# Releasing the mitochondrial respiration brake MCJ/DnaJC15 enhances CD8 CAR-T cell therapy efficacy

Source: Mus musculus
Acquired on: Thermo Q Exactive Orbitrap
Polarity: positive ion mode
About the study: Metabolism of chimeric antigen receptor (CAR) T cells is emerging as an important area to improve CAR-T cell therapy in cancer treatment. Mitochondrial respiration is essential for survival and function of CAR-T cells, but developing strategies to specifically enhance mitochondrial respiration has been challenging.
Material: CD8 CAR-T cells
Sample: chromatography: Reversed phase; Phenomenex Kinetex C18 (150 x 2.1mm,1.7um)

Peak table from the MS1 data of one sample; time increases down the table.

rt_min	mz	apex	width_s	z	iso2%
2.47	554.385	9.4e4	4	3	-
2.47	477.988	7.4e4	2	3	-
2.47	575.377	7.1e4	2	-	-
2.47	711.408	6.3e4	3	-	-
2.47	602.411	6.2e4	2	2	-
2.47	344.316	5.5e4	5	-	-
2.47	683.474	1.2e6	2	2	-
2.47	705.487	8.1e5	2	2	-
2.47	718.532	7.4e5	2	1	9
2.47	526.395	3.7e5	2	1	-
2.47	685.952	2.6e5	2	2	-
2.47	722.506	2.2e5	3	1	-
2.47	707.965	1.8e5	2	2	-
2.47	569.395	9.8e4	5	-	-
2.47	706.453	9.8e4	2	1	-
2.47	298.274	9.0e4	3	-	-
2.47	280.263	8.4e4	4	-	-
2.47	531.351	8.3e4	2	-	-
2.47	767.513	7.8e4	2	-	-
2.47	487.324	7.4e4	2	-	-
2.47	75.942	6.1e4	2	-	-
2.48	661.461	1.2e6	3	2	-
2.48	678.479	2.7e5	3	1	-
2.48	482.369	2.2e5	2	1	-
2.48	664.441	2.0e5	2	-	-
2.48	510.359	1.2e5	4	-	-
2.48	723.487	8.5e4	3	1	-
2.48	580.398	7.1e4	3	-	-
2.48	73.496	6.5e4	2	-	-
2.48	73.552	5.1e4	2	-	-
2.48	540.044	1.0e5	4	3	-
2.49	525.703	6.0e4	4	-	-
2.49	443.298	5.7e4	2	-	-
2.49	394.316	5.2e4	3	-	-
2.49	674.505	9.0e5	2	1	9
2.49	634.453	3.2e5	3	1	8
2.49	641.926	2.8e5	3	2	-
2.49	663.939	2.4e5	3	1	-
2.49	438.343	1.3e5	2	-	-
2.49	536.372	1.0e5	2	2	-
2.49	558.385	9.2e4	3	2	-
2.49	679.461	8.5e4	2	1	-
2.49	71.050	8.0e4	2	-	-
2.49	526.686	6.0e4	4	-	-
2.49	426.218	5.8e4	9	-	-
2.49	71.106	5.6e4	2	-	-
2.50	630.479	1.3e6	2	1	8
2.50	619.912	4.1e5	2	2	-
2.50	400.342	2.6e5	5	1	-
2.50	242.284	1.5e5	6	-	-
2.50	525.034	1.3e5	5	-	-
2.50	635.435	1.2e5	2	1	-
2.50	68.604	1.0e5	2	-	-
2.50	680.481	7.2e4	22	1	-
2.50	68.660	6.7e4	2	-	-
2.50	70.054	6.4e4	2	-	-
2.50	155.129	6.1e4	3	-	-
2.50	83.060	4.7e5	1	-	-
2.50	590.427	3.7e5	2	1	-
2.50	539.710	1.1e5	5	-	-
2.51	514.359	1.4e5	2	2	-
2.51	756.523	8.2e4	4	2	-
2.51	66.214	8.0e4	2	-	-
2.51	586.908	5.5e4	2	-	-
2.51	609.939	4.8e4	2	-	-
2.51	597.899	4.5e5	2	2	-
2.51	546.400	3.9e5	3	1	-
2.51	690.482	2.5e5	4	2	-
2.51	591.408	1.6e5	2	1	-
2.51	734.508	1.5e5	4	2	-
2.51	66.158	1.5e5	2	-	-
2.51	470.333	1.1e5	3	-	-
2.51	510.693	9.7e4	5	3	-
2.51	65.162	9.1e4	2	-	-
2.51	495.683	7.6e4	4	3	-
2.51	672.490	5.3e4	2	-	-
2.51	608.921	5.2e4	2	-	-
2.52	402.358	1.1e6	5	-	-
2.52	575.886	5.3e5	2	2	-
2.52	502.374	3.9e5	3	1	-
2.52	492.346	1.3e5	2	2	-
2.52	507.330	1.1e5	2	-	-
2.52	587.424	1.1e5	2	-	-
2.52	525.369	1.1e5	6	-	-
2.52	556.351	5.2e4	2	-	-
2.52	668.469	3.8e5	5	1	-
2.52	712.495	2.2e5	5	2	-
2.52	547.382	2.0e5	2	1	-
2.52	463.303	1.4e5	2	1	-
2.52	609.437	6.9e4	3	-	-
2.52	570.458	5.2e4	2	-	-
2.52	628.463	5.1e4	3	-	-
2.52	553.873	6.7e5	2	2	-
2.52	458.348	4.5e5	3	1	-
2.52	530.348	3.0e5	2	1	-
2.52	502.317	3.0e5	2	1	-
2.52	503.356	2.4e5	2	1	-
2.52	485.290	1.3e5	2	1	-
2.52	565.411	1.2e5	2	2	-
2.52	690.458	1.0e5	2	1	-
